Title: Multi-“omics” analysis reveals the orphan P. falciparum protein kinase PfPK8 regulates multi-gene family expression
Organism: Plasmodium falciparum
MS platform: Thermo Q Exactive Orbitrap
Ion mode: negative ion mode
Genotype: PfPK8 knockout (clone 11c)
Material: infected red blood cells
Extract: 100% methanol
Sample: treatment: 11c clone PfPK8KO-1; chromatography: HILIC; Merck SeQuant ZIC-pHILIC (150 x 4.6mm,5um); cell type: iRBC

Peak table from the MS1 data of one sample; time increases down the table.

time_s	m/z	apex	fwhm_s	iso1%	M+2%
1601	156.952	1.2e5	19	-	-
1601	464.764	1.1e5	5	-	-
1601	564.718	6.3e4	5	-	-
1603	112.977	2.4e5	25	-	-
1603	200.942	2.0e5	19	-	-
1603	112.996	1.6e5	13	-	-
1603	480.738	1.2e5	5	-	-
1603	398.792	9.7e4	6	-	-
1603	580.692	6.5e4	5	-	-
1603	442.782	5.9e4	6	-	-
1605	496.712	1.3e5	26	-	-
1605	420.801	1.1e5	25	-	-
1605	458.756	8.6e4	18	-	-
1605	498.710	5.4e4	17	-	-
1606	138.942	4.6e5	32	-	-
1606	182.931	2.5e5	30	-	-
1606	596.666	8.8e4	21	-	-
1606	658.669	7.5e4	18	-	-
1607	558.712	6.0e4	10	36	49
1608	696.623	6.2e4	19	-	-
1610	282.888	6.2e4	20	-	-
1611	358.799	2.8e5	23	-	-
1611	185.112	6.6e4	105	-	-
1612	116.946	1.5e5	9	-	-
1612	222.885	1.2e5	29	-	-
1612	520.758	8.4e4	12	-	-
1612	278.852	8.4e4	25	-	-
1612	606.686	8.1e4	13	-	-
1612	160.927	7.7e4	22	-	-
1612	455.752	5.7e4	7	-	-
1613	116.950	5.3e5	9	-	-
1613	276.854	3.0e5	27	-	-
1613	118.964	2.0e5	22	-	-
1613	320.844	1.9e5	27	-	-
1613	154.902	1.1e5	10	-	-
1613	198.886	9.7e4	10	-	-
1613	556.708	9.6e4	21	55	-
1613	537.732	9.5e4	14	-	-
1613	698.689	8.0e4	16	-	-
1613	637.689	7.7e4	5	-	-
1613	487.752	6.6e4	9	-	-
1613	890.467	6.2e4	15	-	-
1613	299.865	5.4e4	9	-	-
1614	117.963	3.2e5	21	-	-
1614	236.881	1.5e5	12	-	-
1614	675.644	1.3e5	18	-	-
1614	414.766	1.2e5	23	-	-
1614	172.917	8.7e4	30	-	-
1614	625.664	8.4e4	21	-	-
1614	116.976	7.8e4	6	-	-
1614	678.640	7.0e4	13	-	-
1614	640.684	6.5e4	9	-	-
1615	130.975	1.8e5	28	-	-
1615	242.895	1.7e5	15	-	-
1615	256.870	1.4e5	16	-	-
1615	95.986	1.3e5	22	-	-
1615	738.641	1.1e5	16	-	-
1615	198.925	1.0e5	18	-	-
1615	440.771	1.0e5	14	-	-
1615	505.731	8.8e4	17	-	-
1615	644.642	7.9e4	10	66	-
1615	456.752	7.8e4	11	-	-
1615	174.924	7.4e4	19	-	-
1615	119.050	6.4e4	6	-	-
1615	486.752	5.9e4	7	-	-
1615	236.822	5.7e4	9	-	-
1615	540.728	5.6e4	16	-	-
1615	756.621	5.6e4	14	-	-
1615	716.597	5.5e4	9	-	-
1616	172.926	4.7e5	20	-	-
1616	636.688	3.9e5	15	-	-
1616	432.738	3.2e5	15	-	-
1616	116.970	3.1e5	17	-	-
1616	538.729	3.1e5	15	-	-
1616	676.641	2.6e5	15	-	-
1616	498.774	2.2e5	16	-	-
1616	320.823	1.5e5	16	-	-
1616	116.973	1.3e5	18	-	-
1616	378.770	1.2e5	14	-	-
1616	134.970	9.7e4	22	-	-
1616	296.824	8.8e4	11	-	-
1616	570.651	7.5e4	10	-	-
1616	600.730	6.5e4	14	-	-
1616	656.664	6.5e4	11	-	-
1617	474.730	5.5e5	15	10	54
1617	574.686	3.2e5	16	34	64
1617	612.642	3.1e5	18	17	60
1617	300.860	3.0e5	18	-	-
1617	712.599	2.2e5	17	32	66
1617	360.862	2.1e5	16	-	-
1617	240.857	1.9e5	17	-	-
1617	218.914	1.8e5	20	-	-
1617	650.597	1.8e5	15	-	-
1617	392.784	1.6e5	13	-	-
1617	598.732	1.6e5	15	-	-
1617	568.651	1.4e5	14	-	-
1617	774.599	1.3e5	15	47	67
1617	500.773	1.1e5	13	-	-
1617	812.556	1.1e5	20	-	-
1617	212.942	9.0e4	13	-	-
1617	814.554	8.8e4	15	-	-
1617	655.668	8.6e4	6	-	-
1617	360.798	8.1e4	20	-	-
1617	516.682	8.0e4	9	-	-
1617	184.909	6.1e4	14	-	-
1617	607.687	6.1e4	16	-	-
1617	725.622	6.0e4	13	75	-
1617	876.557	6.0e4	20	-	-
1617	354.828	5.4e4	11	-	-
1617	798.643	5.4e4	14	-	-
1618	736.644	1.6e5	16	-	-
1618	340.814	1.3e5	15	-	-
1618	525.707	1.3e5	15	37	-
1618	524.708	1.2e5	16	-	-
1618	836.601	9.1e4	13	-	-
1618	244.911	8.7e4	15	-	-
1618	888.468	8.3e4	14	-	-
1618	434.737	8.2e4	12	-	-
1618	555.709	8.2e4	16	-	-
1618	506.729	7.5e4	16	29	-
1618	874.558	6.4e4	12	-	-
1618	394.782	5.7e4	15	-	-
1619	674.643	3.6e5	16	-	-
1619	638.685	2.1e5	17	-	-
1619	98.949	1.7e5	16	-	-
1619	652.596	1.1e5	19	-	-
1619	750.554	1.1e5	18	-	-
1619	852.511	9.1e4	10	-	-
1619	752.554	8.6e4	22	-	-
1619	478.726	6.7e4	10	-	-
1619	168.952	6.3e4	12	-	-
1619	914.511	6.2e4	15	-	-
1619	724.621	6.0e4	9	-	-
1619	593.665	5.9e4	17	-	-
1620	182.910	3.8e5	18	-	-
1620	199.909	1.4e5	17	-	-
1620	200.921	1.3e5	16	-	-
1620	102.963	1.1e5	18	-	-
1620	624.665	1.0e5	8	-	-
1620	238.878	1.0e5	15	-	-
1620	282.867	9.8e4	15	-	-
1620	850.512	9.6e4	20	-	-
1620	838.600	7.8e4	14	-	-
1620	605.689	7.4e4	11	-	-
1620	293.831	6.9e4	12	-	-
1620	594.664	6.2e4	14	-	-
1621	116.968	5.8e5	21	-	-
1621	116.951	5.6e5	10	-	-
1621	160.935	3.1e5	17	-	-
1621	112.978	2.6e5	7	-	-
1621	139.976	2.5e5	21	-	-
1621	236.837	2.0e5	7	-	-
1621	154.928	1.1e5	19	-	-
1621	643.643	7.1e4	16	-	-
1621	626.664	6.5e4	8	-	-
1621	912.512	6.1e4	7	-	-
1621	657.664	6.0e4	5	-	-
1622	694.620	5.4e4	23	-	-
1622	586.710	5.4e4	11	-	-
1623	788.512	5.3e4	15	-	-
1626	112.979	1.5e5	24	-	-
1628	112.994	2.5e5	29	-	-
1633	596.667	6.6e4	15	-	-
1635	458.756	7.2e4	23	-	-
1637	116.968	1.1e5	6	-	-
1638	480.737	5.5e4	15	-	-
1640	112.994	2.3e5	15	-	-
1644	342.825	1.0e5	22	-	-
1648	260.880	1.4e5	31	-	-
1650	90.971	8.4e4	27	-	-
1652	96.970	1.2e5	19	-	-
1652	326.852	7.3e4	29	-	-
1653	278.878	5.7e4	30	-	-
1657	238.888	6.0e4	36	-	-
1658	112.979	1.5e5	15	-	-
1659	112.997	8.1e4	21	-	-
1662	244.906	1.1e5	27	-	-
1662	90.971	8.9e4	19	-	-
1662	262.904	6.4e4	25	-	-
1662	222.913	5.5e4	27	-	-
1663	204.913	2.8e5	32	-	-
1663	122.968	8.8e4	41	-	-
1663	188.939	7.9e4	25	-	-
1663	140.966	6.1e4	23	18	17
1663	140.978	6.1e4	27	-	-
1667	184.968	8.1e4	28	-	-
1671	221.082	2.5e5	17	15	-
1671	98.967	8.2e4	10	-	-
1671	220.147	7.4e4	11	-	-
1672	236.106	1.7e5	11	15	-
1672	164.021	9.0e4	13	-	-
1672	121.041	7.1e4	121	-	-
1672	207.139	6.5e4	13	-	-
1672	158.127	5.4e4	15	-	-
1673	216.981	1.5e5	15	-	-
1673	356.172	1.0e5	8	24	-
1673	215.165	6.4e4	13	-	-
1674	146.966	4.6e5	7	-	-
1674	107.987	1.3e5	18	-	-
1674	162.940	5.9e4	8	-	-
